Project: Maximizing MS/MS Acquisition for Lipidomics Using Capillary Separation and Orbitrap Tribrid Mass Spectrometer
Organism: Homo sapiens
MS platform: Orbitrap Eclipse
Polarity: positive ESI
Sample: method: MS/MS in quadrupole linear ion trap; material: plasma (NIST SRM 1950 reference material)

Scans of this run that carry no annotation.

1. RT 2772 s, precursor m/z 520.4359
data = {
    88.0390: 14,
    102.0701: 100,
    104.0230: 36,
    184.0530: 66,
    227.0110: 6,
    298.9510: 5,
    300.0341: 9,
    383.2690: 5,
    415.9130: 5,
    502.2710: 7
}

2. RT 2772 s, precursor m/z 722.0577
data = {
    88.1210: 100,
    88.9290: 7,
    472.6851: 8,
    512.8880: 9,
    513.9131: 5,
    538.8901: 10,
    540.9080: 6,
    552.7130: 7,
    553.0690: 5,
    620.9140: 10
}

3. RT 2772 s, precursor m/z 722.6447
data = {
    73.9620: 100,
    88.0380: 48,
    88.9380: 13,
    97.0991: 8,
    385.1460: 7,
    475.3820: 8,
    495.2661: 10,
    576.4901: 9,
    598.4230: 13,
    598.7510: 9
}

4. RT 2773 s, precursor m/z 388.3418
data = {
    56.9051: 12,
    71.0240: 16,
    73.0430: 6,
    100.9901: 23,
    111.1190: 59,
    129.0070: 100,
    147.0181: 40,
    227.1370: 9,
    285.0990: 8,
    354.9860: 19
}

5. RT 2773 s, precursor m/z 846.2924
data = {
    149.0041: 28,
    221.1501: 80,
    224.9840: 97,
    239.0760: 82,
    286.1220: 31,
    294.9670: 45,
    298.9991: 100,
    300.0470: 28,
    549.3860: 59,
    575.5000: 34
}

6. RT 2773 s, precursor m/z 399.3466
data = {
    56.9800: 22,
    88.0711: 100,
    111.0740: 15,
    249.2410: 33,
    267.1071: 35,
    276.9740: 16,
    356.3620: 17,
    356.7550: 30,
    358.6520: 22,
    372.6891: 55
}

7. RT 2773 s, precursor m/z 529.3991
data = {
    85.0000: 7,
    86.0720: 10,
    88.0120: 6,
    104.1171: 90,
    184.0440: 100,
    184.9240: 3,
    346.3190: 4,
    411.0580: 8,
    445.5041: 3,
    511.3960: 26
}

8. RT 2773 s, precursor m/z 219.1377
data = {
    44.9430: 14,
    54.9230: 13,
    83.0561: 14,
    100.0161: 100,
    101.0721: 21,
    111.0570: 25,
    112.0451: 28,
    155.0500: 14,
    155.9581: 40,
    174.0450: 19
}

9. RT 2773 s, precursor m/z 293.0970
data = {
    57.0050: 12,
    59.0070: 11,
    101.0210: 100,
    110.9680: 5,
    123.0281: 79,
    148.9881: 21,
    197.0350: 20,
    251.1370: 7,
    275.1310: 5,
    278.8680: 6
}

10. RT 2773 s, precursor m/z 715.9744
data = {
    356.7900: 41,
    384.7180: 65,
    426.7720: 66,
    441.6920: 42,
    468.8881: 75,
    510.9330: 100,
    514.7921: 47,
    542.7900: 40,
    578.9770: 52,
    605.9930: 36
}

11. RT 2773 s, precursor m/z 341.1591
data = {
    54.9070: 10,
    56.9940: 14,
    71.0610: 8,
    73.0731: 100,
    81.0240: 5,
    95.0280: 7,
    97.0830: 7,
    99.0461: 71,
    109.1360: 4,
    324.9810: 35
}

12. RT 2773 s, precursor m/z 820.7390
data = {
    83.0340: 6,
    137.0951: 6,
    184.0750: 100,
    523.5190: 12,
    547.4360: 16,
    549.5391: 31,
    575.4590: 7,
    603.6220: 7,
    637.3710: 8,
    761.6640: 7
}

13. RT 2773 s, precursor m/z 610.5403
data = {
    91.0930: 12,
    149.0780: 9,
    221.0600: 14,
    239.0011: 15,
    285.0480: 24,
    299.0320: 21,
    313.3040: 8,
    355.0370: 100,
    426.7830: 8,
    441.9010: 7
}

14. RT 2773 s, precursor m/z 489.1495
data = {
    74.0950: 45,
    102.1140: 13,
    104.9611: 100,
    119.0351: 15,
    123.0130: 28,
    376.9750: 16,
    401.0080: 32,
    410.7940: 15,
    411.1850: 28,
    418.9431: 41
}

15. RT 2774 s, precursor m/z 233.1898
data = {
    59.0391: 73,
    94.9191: 55,
    107.0270: 41,
    120.9591: 48,
    133.1790: 39,
    135.1020: 49,
    163.0330: 40,
    177.1550: 53,
    191.0721: 39,
    215.0181: 100
}

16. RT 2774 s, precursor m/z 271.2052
data = {
    54.9580: 33,
    56.9930: 32,
    82.9970: 17,
    88.0820: 54,
    109.0670: 14,
    130.1170: 41,
    142.0760: 100,
    147.0521: 21,
    215.1250: 14,
    229.2050: 15
}

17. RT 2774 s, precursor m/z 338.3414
data = {
    97.0460: 63,
    100.0900: 100,
    110.9870: 59,
    193.1170: 77,
    210.1970: 98,
    213.2620: 71,
    227.0970: 64,
    267.0830: 73,
    276.7110: 58,
    326.3200: 63
}

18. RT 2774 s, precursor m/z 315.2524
data = {
    54.9610: 35,
    56.9180: 28,
    81.0391: 34,
    90.9810: 43,
    121.0600: 49,
    139.0811: 89,
    149.0370: 34,
    185.0630: 25,
    203.1120: 100,
    226.0050: 25
}

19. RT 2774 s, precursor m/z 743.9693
data = {
    384.8110: 22,
    412.7540: 32,
    427.6790: 18,
    454.7610: 36,
    469.7101: 27,
    496.8520: 62,
    511.7780: 80,
    538.8690: 97,
    578.8320: 21,
    620.8820: 100
}

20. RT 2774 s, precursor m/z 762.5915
data = {
    86.0571: 4,
    102.1030: 2,
    125.0330: 1,
    184.0551: 100,
    185.0491: 21,
    185.7880: 2,
    186.1140: 4,
    399.6741: 1,
    762.5950: 10
}

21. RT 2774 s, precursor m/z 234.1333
data = {
    54.9180: 10,
    57.0210: 11,
    71.0270: 11,
    101.0291: 11,
    110.9980: 47,
    129.0620: 12,
    155.1040: 71,
    173.0020: 100,
    199.1721: 11,
    217.0420: 92
}

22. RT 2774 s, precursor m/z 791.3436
data = {
    86.0220: 6,
    142.0631: 5,
    184.0630: 100,
    264.0471: 6,
    315.3160: 58,
    557.3700: 5,
    575.5291: 4,
    609.2340: 4,
    651.8381: 4,
    775.2410: 14
}

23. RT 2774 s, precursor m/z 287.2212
data = {
    54.9541: 27,
    56.9520: 26,
    69.0170: 58,
    81.0000: 27,
    99.0400: 100,
    111.0750: 48,
    133.1050: 26,
    135.1100: 30,
    161.0771: 40,
    269.1111: 33
}

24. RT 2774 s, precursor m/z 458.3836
data = {
    74.0760: 13,
    109.0260: 26,
    127.0600: 100,
    152.9200: 14,
    180.9080: 18,
    185.1291: 16,
    199.1221: 34,
    202.1961: 29,
    203.1380: 53,
    308.2310: 64
}

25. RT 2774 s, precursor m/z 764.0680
data = {
    88.0680: 40,
    102.1381: 100,
    419.3450: 8,
    427.7381: 8,
    454.8340: 8,
    468.7940: 7,
    496.8120: 8,
    533.9130: 7,
    585.3360: 6,
    620.8680: 47
}

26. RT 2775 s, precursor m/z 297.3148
data = {
    54.8960: 31,
    56.9131: 30,
    71.0180: 20,
    73.0170: 28,
    91.0150: 29,
    224.9410: 30,
    226.9930: 100,
    229.0090: 21,
    280.9660: 22,
    283.0870: 26
}

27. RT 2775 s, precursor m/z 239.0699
data = {
    56.9481: 32,
    73.0660: 22,
    89.0480: 49,
    91.0960: 90,
    95.0991: 24,
    105.0350: 41,
    109.0881: 33,
    123.1310: 19,
    133.0550: 20,
    221.0860: 100
}

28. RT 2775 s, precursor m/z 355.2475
data = {
    57.0301: 25,
    72.9800: 74,
    74.0031: 26,
    90.9740: 62,
    91.9510: 15,
    249.2010: 16,
    250.1371: 13,
    269.8330: 13,
    284.9571: 35,
    286.0670: 100
}

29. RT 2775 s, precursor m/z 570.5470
data = {
    66.9430: 5,
    71.0380: 8,
    81.0390: 10,
    83.0100: 9,
    88.9830: 5,
    95.0261: 10,
    111.1200: 6,
    121.0921: 5,
    272.2160: 8,
    570.5471: 100
}

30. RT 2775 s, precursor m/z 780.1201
data = {
    85.9870: 25,
    146.8541: 28,
    183.8850: 81,
    514.8360: 24,
    550.9290: 54,
    575.6580: 19,
    581.7781: 22,
    582.9821: 49,
    597.4800: 100,
    721.5760: 51
}

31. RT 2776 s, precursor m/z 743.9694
data = {
    184.0840: 21,
    286.2640: 85,
    386.7671: 25,
    414.7710: 28,
    456.7890: 34,
    498.8450: 31,
    513.8410: 62,
    540.7841: 38,
    541.1790: 26,
    622.7750: 100
}

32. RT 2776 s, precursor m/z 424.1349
data = {
    73.9800: 5,
    89.0560: 8,
    99.0570: 100,
    141.8830: 7,
    352.1341: 9,
    353.6610: 37,
    354.0880: 13,
    355.8360: 9,
    365.2740: 5,
    381.7500: 12
}

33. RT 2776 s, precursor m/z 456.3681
data = {
    58.9220: 17,
    74.0290: 100,
    88.0381: 62,
    213.1440: 24,
    231.1961: 30,
    284.7171: 23,
    356.7330: 36,
    359.0171: 25,
    386.3371: 23,
    400.7040: 33
}

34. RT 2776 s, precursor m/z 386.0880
data = {
    74.0040: 20,
    91.0090: 15,
    221.0221: 17,
    222.1890: 14,
    225.0630: 44,
    226.1630: 56,
    239.1000: 19,
    240.0661: 19,
    300.0360: 13,
    357.7260: 100
}

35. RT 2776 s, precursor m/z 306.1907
data = {
    72.9330: 18,
    88.0270: 100,
    95.0560: 14,
    99.0591: 96,
    113.1170: 24,
    161.9580: 12,
    166.9820: 11,
    218.0440: 15,
    264.1220: 10,
    287.9670: 10
}

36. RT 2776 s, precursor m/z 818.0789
data = {
    120.9740: 28,
    184.1181: 100,
    185.9110: 19,
    356.7570: 31,
    525.8710: 31,
    526.8340: 49,
    553.0521: 49,
    557.6970: 18,
    654.4880: 34,
    676.1000: 21
}

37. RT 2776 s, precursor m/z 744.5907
data = {
    85.9430: 4,
    102.1251: 4,
    184.0291: 100,
    455.6960: 4,
    497.9190: 3,
    512.6750: 2,
    538.9230: 3,
    539.7690: 6,
    603.5850: 22,
    621.8750: 2
}

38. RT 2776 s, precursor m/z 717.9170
data = {
    184.0710: 100,
    401.7130: 56,
    468.6540: 47,
    511.7890: 64,
    513.7740: 70,
    526.8250: 38,
    538.6650: 42,
    553.0051: 43,
    658.8571: 69,
    659.2571: 44
}

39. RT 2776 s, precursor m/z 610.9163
data = {
    72.9380: 20,
    285.9810: 12,
    299.0230: 19,
    300.1790: 15,
    355.1750: 47,
    356.0830: 100,
    426.8920: 11,
    468.8030: 11,
    510.7870: 17,
    514.8231: 14
}

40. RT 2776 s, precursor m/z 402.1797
data = {
    99.0851: 100,
    100.0620: 31,
    221.0231: 26,
    222.0000: 41,
    225.0540: 62,
    226.0070: 60,
    239.1210: 43,
    240.0240: 50,
    296.1360: 67,
    300.0240: 23
}

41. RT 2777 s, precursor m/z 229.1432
data = {
    54.9171: 6,
    69.0661: 15,
    73.0290: 3,
    83.0560: 2,
    88.0950: 5,
    95.0461: 3,
    100.0981: 100,
    114.1260: 9,
    115.0650: 5,
    142.0590: 4
}

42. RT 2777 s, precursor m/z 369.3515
data = {
    57.0191: 19,
    71.0361: 23,
    73.0760: 30,
    91.1100: 30,
    101.0851: 48,
    111.0471: 76,
    129.0300: 100,
    147.0531: 45,
    284.9691: 46,
    357.7310: 30
}

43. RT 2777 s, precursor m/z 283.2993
data = {
    54.9720: 10,
    88.0930: 36,
    142.0250: 100
}

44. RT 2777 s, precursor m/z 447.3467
data = {
    56.9460: 24,
    71.0911: 32,
    73.0721: 34,
    74.0191: 26,
    85.1130: 35,
    99.0960: 23,
    148.9630: 100,
    150.0580: 24,
    360.8481: 22,
    362.0470: 61
}

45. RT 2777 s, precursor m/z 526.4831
data = {
    89.0680: 11,
    100.1320: 100,
    102.0451: 37,
    123.1240: 9,
    132.9691: 13,
    284.7940: 12,
    327.3161: 6,
    372.8360: 6,
    375.7080: 9,
    476.1260: 13
}

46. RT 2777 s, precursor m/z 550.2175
data = {
    238.8870: 5,
    239.2660: 5,
    240.0400: 7,
    357.0100: 13,
    383.6530: 5,
    384.7190: 100,
    398.8560: 5,
    426.8831: 58,
    468.8750: 37,
    511.0020: 14
}

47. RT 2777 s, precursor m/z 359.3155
data = {
    54.9181: 6,
    57.0290: 20,
    71.0041: 9,
    81.0320: 7,
    83.0040: 7,
    95.0321: 8,
    99.0141: 100,
    100.0260: 44,
    270.0930: 20,
    341.1210: 11
}

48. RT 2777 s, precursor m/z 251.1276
data = {
    56.9251: 17,
    58.9821: 100,
    95.0721: 13,
    98.9670: 22,
    120.0701: 7,
    149.0341: 25,
    153.0470: 8,
    163.0040: 4,
    191.1840: 6,
    233.0480: 9
}

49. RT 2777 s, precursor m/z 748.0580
data = {
    88.0660: 100,
    451.7231: 11,
    481.7820: 10,
    538.9161: 10,
    540.8831: 12,
    554.2930: 10,
    576.5570: 12,
    606.0121: 12,
    624.7140: 12,
    705.8351: 10
}

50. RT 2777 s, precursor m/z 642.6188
data = {
    95.0250: 9,
    102.1201: 15,
    161.0720: 24,
    189.1291: 18,
    287.2450: 11,
    339.2431: 14,
    341.3290: 17,
    369.2501: 100,
    607.4550: 9,
    607.8120: 8
}

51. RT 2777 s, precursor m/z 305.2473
data = {
    68.9850: 55,
    72.9230: 4,
    81.0120: 5,
    83.1150: 6,
    88.0260: 8,
    99.0730: 9,
    111.0920: 100,
    113.0410: 19,
    199.1361: 5,
    214.9531: 7
}

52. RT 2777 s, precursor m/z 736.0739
data = {
    74.0710: 100,
    383.7831: 36,
    399.6760: 28,
    440.8860: 30,
    467.9110: 58,
    509.9300: 39,
    525.1070: 40,
    551.9200: 67,
    553.0140: 28,
    657.9460: 75
}

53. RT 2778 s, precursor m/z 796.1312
data = {
    184.1000: 100,
    426.7301: 23,
    442.8230: 7,
    469.0231: 12,
    480.9550: 8,
    510.7991: 21,
    526.0220: 21,
    552.9340: 50,
    584.9780: 21,
    737.6180: 9
}

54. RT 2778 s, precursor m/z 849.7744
data = {
    95.1211: 18,
    183.9751: 18,
    549.4330: 40,
    550.4990: 61,
    551.5391: 17,
    552.7291: 16,
    575.5430: 40,
    576.5720: 100,
    578.5510: 57,
    604.5820: 15
}

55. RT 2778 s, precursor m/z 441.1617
data = {
    71.0951: 4,
    99.0831: 100,
    152.9371: 5,
    181.0461: 4,
    216.9900: 4,
    352.1750: 33,
    356.8130: 47,
    370.7590: 14,
    371.0830: 9,
    398.7290: 7
}

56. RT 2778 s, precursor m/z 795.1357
data = {
    102.9120: 20,
    182.9271: 17,
    183.9991: 100,
    184.8640: 14,
    426.0300: 20,
    525.0270: 18,
    551.9130: 42,
    556.9440: 25,
    584.1011: 30,
    717.1580: 14
}

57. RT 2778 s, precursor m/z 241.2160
data = {
    54.9970: 61,
    56.9611: 100,
    69.0190: 84,
    83.1161: 61,
    85.1050: 39,
    97.0400: 46,
    104.9860: 37,
    114.1350: 36,
    121.0730: 35,
    222.9710: 48
}

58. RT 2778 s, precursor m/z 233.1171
data = {
    56.9491: 100,
    58.8870: 26,
    69.0060: 23,
    95.0660: 25,
    104.9981: 36,
    121.0500: 38,
    135.0321: 33,
    149.0981: 27,
    187.0380: 24,
    214.9880: 32
}

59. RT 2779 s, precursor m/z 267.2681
data = {
    56.9551: 100,
    69.0551: 23,
    95.0900: 25,
    99.0270: 17,
    109.0930: 32,
    121.1560: 16,
    123.0420: 25,
    133.0410: 17,
    149.0531: 18,
    151.0560: 16
}

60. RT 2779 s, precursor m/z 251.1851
data = {
    56.9810: 40,
    58.9610: 100,
    59.9920: 33,
    101.0660: 41,
    149.9490: 25,
    196.0811: 61,
    206.2150: 20,
    223.8500: 19,
    233.9950: 23,
    235.1150: 86
}

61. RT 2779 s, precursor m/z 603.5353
data = {
    69.0141: 38,
    81.0421: 72,
    83.0360: 62,
    95.1101: 100,
    97.0520: 66,
    109.0560: 58,
    121.1100: 69,
    123.1661: 30,
    135.0950: 41,
    265.1940: 54
}

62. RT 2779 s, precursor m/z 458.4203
data = {
    74.0320: 23,
    87.9691: 54,
    109.1020: 21,
    127.0851: 100,
    181.1470: 31,
    199.0200: 15,
    203.0960: 42,
    308.3070: 43,
    315.2820: 11,
    358.9860: 12
}

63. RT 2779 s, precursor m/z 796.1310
data = {
    184.0610: 100,
    185.0061: 23,
    518.7020: 19,
    523.3160: 20,
    526.8420: 23,
    551.5121: 36,
    554.0060: 54,
    585.0140: 23,
    585.6821: 33,
    586.0790: 37
}

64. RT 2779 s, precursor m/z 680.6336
data = {
    312.2661: 39,
    369.1551: 26,
    472.8980: 27,
    495.2990: 100,
    514.7180: 16,
    551.3550: 93,
    551.9500: 17,
    556.8521: 24,
    607.5010: 98,
    663.4670: 67
}

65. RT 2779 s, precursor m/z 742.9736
data = {
    411.9370: 58,
    453.9100: 74,
    468.9120: 65,
    495.8560: 92,
    509.8590: 34,
    510.7570: 81,
    537.7420: 89,
    538.0710: 95,
    619.7720: 100,
    620.1141: 72
}

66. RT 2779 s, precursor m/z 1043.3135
data = {
    356.7751: 29,
    384.6720: 36,
    426.7180: 37,
    468.8850: 37,
    510.9290: 41,
    511.3540: 18,
    525.9351: 49,
    552.6130: 14,
    553.0160: 100,
    699.0010: 42
}

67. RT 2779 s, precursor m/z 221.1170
data = {
    73.0360: 100,
    74.0680: 57,
    86.9950: 9,
    91.0290: 96,
    92.0120: 48,
    95.0900: 8,
    138.0470: 5,
    144.0590: 5,
    161.9830: 11,
    166.1400: 6
}

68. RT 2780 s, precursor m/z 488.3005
data = {
    59.9480: 8,
    74.0660: 100,
    88.0340: 9,
    102.0460: 18,
    119.1320: 54,
    127.0880: 15,
    158.8920: 10,
    173.0660: 6,
    327.2170: 62,
    347.1690: 9
}

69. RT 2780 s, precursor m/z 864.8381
data = {
    85.0720: 47,
    97.1070: 21,
    108.9820: 15,
    111.0711: 20,
    123.1290: 14,
    563.5580: 24,
    565.5640: 100,
    577.4750: 25,
    591.6250: 82,
    605.7601: 12
}

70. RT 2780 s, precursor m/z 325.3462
data = {
    56.9930: 100,
    69.0090: 45,
    71.0070: 34,
    83.1140: 38,
    85.0940: 25,
    96.9910: 27,
    111.0620: 29,
    123.1210: 21,
    264.9651: 24,
    307.2580: 24
}

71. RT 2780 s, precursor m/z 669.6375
data = {
    81.0900: 12,
    109.1160: 10,
    147.0860: 19,
    148.9810: 7,
    161.0401: 7,
    175.1521: 14,
    244.2460: 8,
    369.4070: 57,
    370.4260: 100,
    371.4141: 16
}

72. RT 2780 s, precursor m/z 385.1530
data = {
    73.0070: 28,
    149.0060: 26,
    223.0300: 28,
    225.0341: 59,
    226.0891: 24,
    227.0550: 100,
    228.9880: 23,
    238.9990: 32,
    241.1000: 35,
    358.7840: 38
}

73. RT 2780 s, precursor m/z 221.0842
data = {
    56.9260: 5,
    72.9861: 22,
    74.8990: 6,
    91.0291: 23,
    93.0010: 11,
    107.0710: 4,
    121.0700: 5,
    149.0201: 100,
    177.0090: 5,
    209.0060: 8
}

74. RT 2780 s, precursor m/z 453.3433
data = {
    71.0460: 10,
    102.1150: 23,
    182.0530: 10,
    209.1300: 29,
    210.1370: 25,
    226.1951: 12,
    326.2710: 12,
    336.0910: 16,
    369.1020: 13,
    435.3080: 100
}

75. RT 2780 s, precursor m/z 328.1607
data = {
    56.9720: 6,
    68.9550: 3,
    72.9520: 11,
    91.0301: 6,
    98.9300: 11,
    221.0300: 73,
    225.0070: 38,
    227.0700: 8,
    233.9670: 6,
    239.0690: 100
}

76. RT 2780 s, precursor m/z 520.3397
data = {
    74.0321: 9,
    85.0261: 6,
    86.0650: 5,
    88.0301: 20,
    102.1111: 100,
    104.0910: 46,
    183.9881: 79,
    298.9290: 7,
    300.0580: 8,
    502.3700: 12
}

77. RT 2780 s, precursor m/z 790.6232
data = {
    86.0470: 6,
    88.1011: 3,
    125.0541: 2,
    141.9421: 4,
    184.0410: 100,
    185.0491: 26,
    186.0571: 14,
    301.0930: 2,
    489.8970: 2,
    731.5201: 6
}

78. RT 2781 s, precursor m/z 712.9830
data = {
    382.7880: 61,
    424.7361: 100,
    439.7471: 31,
    466.9730: 98,
    481.8930: 40,
    508.8770: 82,
    512.7600: 60,
    534.8340: 32,
    562.9410: 38,
    577.1060: 48
}

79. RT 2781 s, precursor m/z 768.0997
data = {
    184.0390: 100,
    202.1270: 12,
    455.8170: 12,
    495.5960: 16,
    525.8050: 10,
    552.9770: 29,
    584.8661: 10,
    618.3030: 13,
    627.3300: 11,
    627.7020: 11
}

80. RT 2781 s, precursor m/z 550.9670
data = {
    221.0990: 38,
    222.0500: 29,
    225.0711: 29,
    239.0740: 42,
    240.0341: 32,
    354.7890: 29,
    370.2090: 21,
    382.8050: 100,
    424.8160: 66,
    466.8710: 40
}

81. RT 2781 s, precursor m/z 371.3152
data = {
    73.0791: 69,
    90.9641: 71,
    102.0980: 20,
    111.0160: 14,
    129.0110: 28,
    285.0580: 32,
    287.0520: 100,
    300.8240: 15,
    355.1540: 30,
    357.0670: 49
}

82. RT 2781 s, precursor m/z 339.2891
data = {
    56.9901: 85,
    69.0311: 96,
    70.9731: 70,
    81.0330: 44,
    83.0650: 80,
    95.0161: 54,
    97.0841: 100,
    111.0591: 56,
    283.2870: 44,
    322.3470: 45
}

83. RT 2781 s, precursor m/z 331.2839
data = {
    57.0011: 18,
    71.0430: 17,
    80.9630: 9,
    83.0941: 8,
    90.9920: 12,
    95.0860: 9,
    98.9901: 100,
    148.9150: 16,
    257.1360: 10,
    313.2480: 23
}

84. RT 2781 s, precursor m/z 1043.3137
data = {
    383.7370: 40,
    425.8360: 66,
    440.8481: 28,
    467.8930: 54,
    510.0460: 25,
    524.8760: 41,
    550.8690: 25,
    551.9780: 100,
    552.4570: 37,
    584.1610: 24
}

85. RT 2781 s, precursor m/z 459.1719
data = {
    148.9890: 73,
    159.0391: 42,
    167.0120: 66,
    221.1380: 43,
    222.0690: 34,
    225.0630: 100,
    239.1230: 83,
    240.0840: 57,
    299.9930: 40,
    383.4620: 68
}

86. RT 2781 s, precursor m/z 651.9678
data = {
    383.6960: 31,
    398.7600: 15,
    425.6521: 19,
    425.9620: 13,
    467.9710: 26,
    482.8860: 24,
    509.8951: 52,
    524.9451: 42,
    552.0200: 100,
    583.9760: 25
}

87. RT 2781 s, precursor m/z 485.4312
data = {
    58.9841: 100,
    102.1230: 36,
    103.1051: 6,
    202.0390: 11,
    357.9200: 6,
    367.4061: 5,
    373.9191: 8,
    385.1430: 5,
    397.3570: 5,
    401.9531: 9
}

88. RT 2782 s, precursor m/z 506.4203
data = {
    59.9931: 3,
    73.9560: 4,
    88.1221: 100,
    102.1231: 11,
    183.1481: 3,
    201.9650: 3,
    314.3700: 4,
    385.1320: 4,
    435.9070: 3,
    447.1530: 3
}

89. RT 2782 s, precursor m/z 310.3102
data = {
    56.9281: 54,
    58.9500: 100,
    59.9480: 24,
    69.0540: 26,
    83.0591: 21,
    95.0601: 12,
    97.1240: 36,
    101.0350: 97,
    123.0980: 26,
    265.1400: 24
}

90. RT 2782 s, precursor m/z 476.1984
data = {
    87.9850: 75,
    89.0871: 29,
    142.0470: 100,
    167.0911: 38,
    202.1050: 38,
    222.0820: 38,
    225.9371: 37,
    227.0760: 34,
    302.0680: 38,
    372.0990: 75
}

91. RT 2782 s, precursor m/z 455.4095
data = {
    57.0460: 11,
    71.0740: 23,
    83.0630: 12,
    102.0060: 11,
    149.1400: 28,
    167.0770: 16,
    231.1210: 100,
    357.6590: 28,
    385.7680: 15,
    413.7961: 15
}

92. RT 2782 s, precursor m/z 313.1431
data = {
    54.9050: 38,
    56.9201: 37,
    80.9741: 42,
    91.0080: 58,
    92.0641: 34,
    121.1301: 52,
    139.1550: 100,
    149.0011: 41,
    203.1900: 99,
    226.0220: 43
}

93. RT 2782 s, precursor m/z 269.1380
data = {
    56.9440: 32,
    68.9850: 14,
    71.1020: 20,
    81.0150: 15,
    97.0840: 16,
    98.9930: 100,
    99.9451: 46,
    158.0751: 25,
    160.9161: 11,
    227.9590: 13
}

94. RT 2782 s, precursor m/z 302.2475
data = {
    54.9360: 7,
    56.9430: 3,
    80.9820: 3,
    88.0900: 3,
    95.1020: 4,
    99.0011: 100,
    102.0651: 7,
    123.1471: 6,
    141.0721: 5,
    213.0640: 15
}

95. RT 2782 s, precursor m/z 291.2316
data = {
    56.9530: 65,
    58.9100: 22,
    81.0270: 22,
    95.0871: 19,
    105.0630: 37,
    109.0830: 26,
    120.9700: 100,
    123.1040: 41,
    197.0280: 74,
    273.1111: 22
}

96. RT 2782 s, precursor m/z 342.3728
data = {
    56.9850: 79,
    69.0910: 24,
    71.0480: 56,
    72.9141: 23,
    84.9740: 32,
    86.0471: 23,
    91.0520: 21,
    95.0511: 24,
    98.9530: 100,
    100.0260: 37
}

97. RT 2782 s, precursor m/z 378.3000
data = {
    56.9510: 7,
    74.0030: 4,
    88.1100: 7,
    95.0110: 4,
    101.9841: 100,
    133.1621: 4,
    134.9931: 5,
    185.0241: 4,
    335.3021: 4,
    336.2080: 14
}

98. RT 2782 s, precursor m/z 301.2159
data = {
    54.9110: 42,
    99.0741: 55,
    113.0631: 40,
    123.0581: 28,
    147.1850: 38,
    211.1091: 49,
    237.0580: 30,
    254.9340: 100,
    257.1891: 28,
    283.0861: 38
}

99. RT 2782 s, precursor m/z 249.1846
data = {
    56.9710: 70,
    59.0160: 41,
    81.0891: 74,
    87.0231: 34,
    88.0670: 29,
    99.0160: 27,
    118.0180: 28,
    162.1540: 55,
    193.8801: 25,
    232.0030: 100
}

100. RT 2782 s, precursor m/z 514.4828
data = {
    73.9360: 7,
    88.1250: 34,
    102.0581: 100,
    119.0750: 25,
    355.1940: 6,
    358.9601: 6,
    372.6920: 4,
    414.9481: 6,
    415.3080: 4,
    428.7570: 6
}

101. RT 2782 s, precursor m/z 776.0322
data = {
    427.0131: 34,
    468.7920: 56,
    483.8051: 37,
    510.9611: 100,
    515.1170: 39,
    542.9030: 60,
    578.8181: 64,
    591.9641: 30,
    606.0580: 30,
    716.0230: 57
}

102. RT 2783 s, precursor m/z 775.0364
data = {
    314.3130: 49,
    315.3660: 100,
    425.8800: 37,
    467.9160: 31,
    509.9460: 58,
    513.6550: 30,
    541.8640: 43,
    577.9300: 23,
    605.0600: 26,
    714.9750: 36
}

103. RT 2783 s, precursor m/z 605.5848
data = {
    68.9340: 21,
    81.0280: 41,
    95.0520: 48,
    97.1320: 36,
    109.0331: 23,
    121.0320: 20,
    135.1340: 26,
    299.1801: 100,
    346.3000: 87,
    570.5190: 90
}

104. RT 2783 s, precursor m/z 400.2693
data = {
    56.9520: 23,
    88.0930: 100,
    129.0621: 14,
    199.0610: 19,
    221.1290: 17,
    239.0851: 14,
    249.0070: 17,
    267.1780: 34,
    277.1680: 30,
    295.2410: 27
}

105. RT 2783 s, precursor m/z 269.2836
data = {
    54.8980: 29,
    56.9281: 7,
    69.0620: 5,
    81.0021: 5,
    83.1040: 6,
    94.9820: 3,
    97.0330: 3,
    98.9990: 100,
    125.0110: 3,
    213.1921: 4
}

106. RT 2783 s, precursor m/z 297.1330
data = {
    54.9711: 36,
    56.9340: 22,
    69.0650: 15,
    73.0240: 24,
    80.9951: 18,
    91.1051: 21,
    225.0480: 33,
    226.0040: 13,
    227.0190: 100,
    281.0521: 13
}

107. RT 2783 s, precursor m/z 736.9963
data = {
    88.0330: 40,
    384.7780: 64,
    426.9820: 34,
    468.7471: 42,
    511.0120: 57,
    525.7640: 50,
    552.9740: 100,
    585.0070: 30,
    616.7730: 33,
    658.9260: 55
}

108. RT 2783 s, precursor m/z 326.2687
data = {
    59.0260: 29,
    70.9671: 11,
    87.9960: 17,
    100.0600: 6,
    117.0070: 6,
    121.0310: 17,
    175.1681: 6,
    183.0230: 15,
    242.0400: 100,
    284.1240: 7
}

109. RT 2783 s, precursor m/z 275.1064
data = {
    56.9640: 25,
    85.0571: 14,
    95.0040: 14,
    105.0530: 100,
    109.1390: 15,
    123.1230: 21,
    163.0651: 16,
    197.0050: 55,
    201.1180: 14,
    257.1721: 19
}

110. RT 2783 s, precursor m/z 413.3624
data = {
    57.0261: 22,
    59.0040: 17,
    71.0180: 22,
    84.9610: 26,
    101.0270: 28,
    102.1220: 100,
    111.0680: 49,
    249.2610: 16,
    357.3511: 23,
    357.7170: 44
}

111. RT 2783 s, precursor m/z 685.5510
data = {
    73.0200: 11,
    220.9110: 10,
    354.9610: 9,
    355.3770: 9,
    356.0980: 20,
    358.9960: 19,
    359.9190: 23,
    360.2510: 8,
    430.0381: 12,
    570.6520: 100
}

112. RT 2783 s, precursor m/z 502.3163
data = {
    89.0370: 22,
    120.8690: 13,
    148.9791: 52,
    167.0710: 42,
    221.0660: 15,
    299.0670: 100,
    345.0430: 32,
    359.0110: 29,
    414.8340: 12,
    415.1420: 14
}

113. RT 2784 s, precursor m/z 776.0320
data = {
    427.7891: 41,
    469.8361: 54,
    484.7321: 28,
    511.9611: 100,
    515.8771: 60,
    543.9060: 53,
    579.9451: 40,
    592.9681: 34,
    607.0220: 36,
    716.9210: 64
}

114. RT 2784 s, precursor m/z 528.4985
data = {
    83.0390: 5,
    85.0480: 7,
    86.0130: 5,
    88.1161: 4,
    104.0390: 68,
    183.7770: 6,
    184.0990: 100,
    346.2501: 5,
    511.2910: 4,
    511.7160: 5
}

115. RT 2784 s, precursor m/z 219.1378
data = {
    54.9140: 9,
    83.0300: 9,
    84.0001: 8,
    100.1001: 100,
    101.0681: 7,
    111.1000: 14,
    111.9461: 17,
    155.0850: 12,
    156.0190: 33,
    174.0540: 12
}

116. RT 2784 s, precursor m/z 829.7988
data = {
    80.9950: 5,
    95.0990: 4,
    109.0240: 3,
    184.0610: 14,
    225.2670: 8,
    299.2981: 4,
    523.5731: 38,
    524.4001: 3,
    569.6251: 7,
    570.5831: 100
}

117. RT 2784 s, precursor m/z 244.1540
data = {
    54.8980: 79,
    57.0401: 4,
    72.9751: 23,
    83.0960: 100,
    129.9810: 4,
    159.9280: 18,
    169.9530: 5,
    197.9401: 4,
    216.1560: 7,
    244.1570: 21
}

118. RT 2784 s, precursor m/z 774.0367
data = {
    184.0880: 81,
    221.0190: 80,
    225.0210: 100,
    238.9860: 99,
    298.9900: 64,
    300.0140: 64,
    465.7530: 69,
    507.9710: 85,
    511.8160: 59,
    713.1020: 81
}
